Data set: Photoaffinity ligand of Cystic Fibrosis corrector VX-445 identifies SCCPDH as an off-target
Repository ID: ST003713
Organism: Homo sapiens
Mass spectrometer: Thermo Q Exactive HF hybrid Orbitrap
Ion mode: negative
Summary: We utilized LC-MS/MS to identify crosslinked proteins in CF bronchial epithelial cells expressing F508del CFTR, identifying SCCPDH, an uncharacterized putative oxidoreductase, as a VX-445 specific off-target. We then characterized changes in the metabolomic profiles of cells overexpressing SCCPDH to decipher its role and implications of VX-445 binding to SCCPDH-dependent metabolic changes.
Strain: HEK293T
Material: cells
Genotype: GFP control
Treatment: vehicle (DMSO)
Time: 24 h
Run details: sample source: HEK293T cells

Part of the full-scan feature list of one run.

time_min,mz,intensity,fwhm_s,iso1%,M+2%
19.53,90.010,5.5e4,9,-,-
19.54,174.955,1.6e5,3,-,-
19.54,132.867,1.2e5,2,-,-
19.57,132.867,1.2e5,10,-,-
19.57,134.046,6.4e4,13,-,-
19.61,112.985,2.5e5,8,-,-
19.61,174.955,1.6e5,6,-,-
19.64,107.025,5.7e4,9,-,-
19.67,134.046,6.5e4,9,7,-
19.67,116.928,4.6e4,37,-,-
19.68,78.959,7.5e4,3,-,-
19.68,90.010,5.4e4,3,-,-
19.72,112.985,2.5e5,8,-,-
19.72,174.955,1.6e5,5,-,-
19.73,146.965,8.8e4,16,-,-
19.78,190.928,5.6e4,43,-,-
19.78,164.956,3.9e4,116,-,-
19.79,96.969,2.0e5,3,-,-
19.80,107.024,5.9e4,8,-,-
19.80,134.046,6.7e4,8,-,-
19.81,146.965,9.1e4,10,-,-
19.84,89.024,1.7e5,16,-,-
19.86,106.041,6.4e4,12,-,-
19.86,96.970,2.0e5,2,-,-
19.87,132.867,1.2e5,13,-,-
19.87,90.010,5.6e4,11,-,-
19.87,107.025,5.4e4,7,9,-
19.87,112.985,2.5e5,7,-,-
19.88,174.955,1.6e5,16,-,-
19.89,96.970,2.1e5,2,-,-
19.97,146.965,8.7e4,5,-,-
19.99,96.969,2.0e5,11,-,-
19.99,134.046,6.7e4,6,-,-
19.99,90.010,5.8e4,3,-,-
19.99,132.867,1.2e5,4,-,-
20.01,107.025,5.8e4,41,-,-
20.01,90.010,5.2e4,2,-,-
20.02,132.867,1.2e5,10,-,-
20.06,174.955,1.5e5,6,-,-
20.06,106.040,7.8e4,4,-,-
20.07,134.046,6.6e4,5,-,-
20.10,90.010,5.5e4,6,-,-
20.11,112.985,2.5e5,4,-,-
20.11,134.046,6.1e4,1,-,-
20.12,96.969,2.0e5,6,-,-
20.13,104.025,4.6e4,61,-,-
20.14,134.046,6.0e4,3,-,-
20.14,90.010,5.6e4,11,-,-
20.16,190.928,5.1e4,368,-,-
20.18,78.959,7.6e4,32,-,-
20.18,134.046,6.3e4,3,-,-
20.18,116.928,4.7e4,8,-,-
20.19,132.867,1.2e5,2,-,-
20.21,174.955,1.5e5,48,-,-
20.24,146.965,9.3e4,16,-,-
20.25,96.970,1.9e5,4,-,-
20.25,134.046,6.4e4,3,-,-
20.25,132.867,1.2e5,5,-,-
20.28,134.046,6.2e4,10,-,-
20.33,89.024,1.6e5,3,-,-
20.33,96.969,2.0e5,9,-,-
20.33,146.965,8.8e4,6,-,-
20.39,78.959,7.1e4,3,-,-
20.41,90.010,5.3e4,11,-,-
20.46,96.970,1.9e5,2,-,-
20.46,146.965,8.6e4,4,-,-
20.46,106.041,7.1e4,6,-,-
20.46,109.040,4.4e4,318,-,-
20.49,89.024,1.7e5,6,-,-
20.49,78.959,7.1e4,4,-,-
20.50,132.867,1.2e5,29,-,-
20.50,96.970,2.0e5,6,-,-
20.50,134.046,6.7e4,7,-,-
20.57,134.046,5.8e4,4,-,-
20.62,96.970,2.0e5,15,-,-
20.66,134.046,6.0e4,4,-,-
20.67,78.959,7.2e4,30,-,-
20.70,90.010,5.4e4,23,-,-
20.72,89.024,1.7e5,14,-,-
20.72,146.965,9.2e4,21,-,-
20.72,116.928,5.1e4,31,-,-
20.83,134.046,6.2e4,13,-,-
20.85,116.928,5.2e4,13,-,-
20.85,107.025,5.5e4,58,-,-
20.87,96.970,1.9e5,4,-,-
20.87,146.965,8.7e4,6,-,-
20.88,89.024,1.7e5,18,-,-
20.88,104.025,4.2e4,16,-,-
20.94,134.046,5.7e4,4,-,-
20.96,174.955,1.3e5,6,-,-
21.01,132.867,1.2e5,12,-,-
21.01,134.046,6.3e4,8,-,-
21.01,106.040,6.3e4,10,-,-
21.05,90.010,5.9e4,260,-,-
21.05,146.965,8.6e4,8,-,-
21.08,89.024,1.6e5,3,-,-
21.08,96.969,1.9e5,6,-,-
21.08,92.996,3.0e4,282,-,-
21.09,146.965,8.4e4,2,-,-
21.12,174.955,1.3e5,2,-,-
21.12,96.970,1.9e5,2,-,-
21.13,146.965,9.2e4,14,-,-
21.13,104.025,4.3e4,253,-,-
21.14,78.959,6.8e4,9,-,-
21.15,134.046,6.0e4,17,-,-
21.21,89.024,1.7e5,8,-,-
21.21,106.041,4.8e4,7,-,-
21.27,89.024,1.7e5,9,-,-
21.31,174.955,1.3e5,159,-,-
21.34,96.970,1.8e5,11,-,-
21.41,146.965,8.8e4,9,-,-
21.42,89.024,1.6e5,6,-,-
21.47,78.959,6.3e4,7,-,-
21.49,164.956,3.9e4,330,-,-
21.56,89.024,1.5e5,3,-,-
21.56,134.046,6.1e4,10,7,-
21.59,146.965,9.4e4,22,-,-
21.59,91.030,3.2e4,306,-,-
21.60,89.024,1.5e5,2,-,-
21.60,116.928,5.3e4,18,-,-
21.62,107.024,5.1e4,12,-,-
21.70,89.024,1.6e5,3,-,-
21.71,134.046,6.2e4,20,-,-
21.74,89.024,1.6e5,4,-,-
21.75,96.970,1.7e5,10,-,-
21.76,132.867,1.2e5,59,-,-
21.81,78.959,6.9e4,21,-,-
21.84,89.024,1.6e5,55,-,-
21.88,107.025,5.3e4,233,-,-
21.91,78.959,6.5e4,203,-,-
21.95,96.969,1.7e5,7,-,-
22.00,96.969,1.6e5,2,-,-
22.04,96.969,1.7e5,13,-,-
22.28,96.969,1.7e5,6,-,-
22.42,106.041,6.4e4,2,-,-
22.54,106.040,8.5e4,2,-,-
22.55,132.867,1.2e5,319,-,-
22.63,96.969,1.7e5,24,-,-
22.80,89.024,1.6e5,17,-,-
23.05,89.024,1.6e5,5,-,-
23.05,96.970,1.5e5,17,-,-
23.24,89.024,1.6e5,10,-,-
23.34,96.970,1.6e5,29,-,-
23.35,89.024,1.6e5,8,-,-
23.68,89.024,1.5e5,21,-,-
23.76,106.041,8.9e4,3,-,-
23.83,96.970,1.4e5,7,-,-
23.83,106.041,1.1e5,2,-,-
23.91,106.041,1.0e5,1,-,-
24.06,89.024,1.5e5,59,-,-
24.28,106.040,7.9e4,2,-,-
24.36,106.040,1.4e5,2,-,-
24.40,106.040,1.3e5,1,-,-
24.69,106.041,7.3e4,2,-,-
24.86,106.040,7.7e4,2,-,-
25.13,106.041,1.2e5,3,-,-
25.26,106.041,1.2e5,3,-,-
25.56,106.040,1.2e5,2,-,-
25.79,106.040,2.4e5,1,-,-
25.88,106.041,1.4e5,1,-,-
26.08,106.040,1.8e5,1,7,-
26.25,106.041,1.3e5,2,-,-
26.37,106.040,1.2e5,2,-,-
26.42,106.040,1.0e5,1,-,-
26.46,106.041,1.3e5,1,-,-
26.58,106.041,1.2e5,1,-,-
26.78,106.040,1.5e5,2,-,-
26.93,106.041,9.8e4,1,-,-
26.99,106.040,1.6e5,1,-,-
27.10,106.040,9.7e4,2,-,-
27.28,106.040,1.4e5,2,-,-
27.40,106.040,1.6e5,1,-,-
27.50,106.041,1.6e5,2,-,-
27.64,106.040,1.5e5,1,-,-
27.68,106.040,2.5e5,1,-,-
27.76,106.040,2.2e5,1,-,-
27.91,106.040,1.2e5,4,-,-
28.05,106.040,1.6e5,4,-,-
28.13,106.040,1.3e5,2,-,-
28.23,106.041,1.3e5,2,-,-
28.25,83.025,3.0e4,1,-,-
28.36,106.040,1.5e5,2,-,-
28.46,106.040,1.8e5,3,-,-
28.60,106.041,2.4e5,1,-,-
28.71,134.894,4.0e4,77,-,-
28.81,106.040,1.2e5,2,-,-
28.94,106.040,1.4e5,1,-,-
29.04,106.040,2.1e5,2,-,-
29.07,106.040,1.5e5,2,-,-
29.11,106.040,1.6e5,2,-,-
29.25,106.041,1.6e5,1,-,-
29.44,106.041,1.4e5,1,-,-
29.55,106.041,1.1e5,3,-,-
29.71,106.040,1.3e5,3,-,-
29.72,106.041,1.6e5,1,-,-
29.78,106.040,1.8e5,3,-,-
29.82,106.040,1.5e5,1,-,-
29.89,106.041,1.7e5,1,-,-
29.96,106.041,1.1e5,1,-,-
